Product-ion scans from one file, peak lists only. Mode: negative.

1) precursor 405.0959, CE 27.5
59.012 100
73.028 53
101.023 48
71.012 27
96.959 20
361.151 15
161.045 14
83.012 13
113.023 13
89.023 12
149.044 7
119.034 5
143.034 5
131.034 5
157.086 4

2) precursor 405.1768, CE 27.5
201.113 100
139.112 37
215.128 7
59.012 5
96.959 4

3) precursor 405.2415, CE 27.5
59.013 100
152.995 56
72.992 49
61.987 41
349.131 34
399.273 29
78.958 24
228.800 22
305.141 21
69.925 20

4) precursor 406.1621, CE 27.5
104.034 100
388.152 77
283.109 71
74.023 52
257.129 38
406.162 24
136.076 22
241.098 19
358.141 16
159.065 14
229.098 13
122.060 12
100.003 11
72.008 10
124.039 9
59.012 8
130.013 8
164.034 8
138.055 7
326.152 7
116.034 7
97.064 7

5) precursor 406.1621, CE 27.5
104.034 100
388.151 98
283.109 71
74.023 60
257.130 39
406.162 34
136.076 25
241.098 24
59.012 20
358.141 19
229.097 15
269.078 13
122.060 12
164.034 11
124.039 11
72.008 11
112.039 10
138.055 10
100.003 10
116.034 9
130.013 8
326.152 8

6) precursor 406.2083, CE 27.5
187.133 100
59.012 63
140.034 12
116.034 11
74.023 9
99.007 5

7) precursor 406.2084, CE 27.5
187.133 100
59.012 66
116.034 4
140.034 4

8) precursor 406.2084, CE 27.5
116.034 100
74.023 66
61.987 22
59.012 18
140.034 13
406.208 12
187.133 9
218.067 5

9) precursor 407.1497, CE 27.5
128.034 100
59.012 75
90.984 56
86.023 43
191.074 34
215.067 33
129.073 32
173.063 10
171.077 8
407.148 6
72.974 5
153.066 4

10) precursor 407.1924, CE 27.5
59.012 100
128.034 10
90.984 7
86.023 4

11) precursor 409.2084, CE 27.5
59.012 100

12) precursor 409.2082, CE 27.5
59.012 100

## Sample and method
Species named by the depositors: Physcomitrium patens
Mass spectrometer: Q Exactive
Project: Reference metabolome of Physcomitrium patens, several tissues, redundant spectra removed
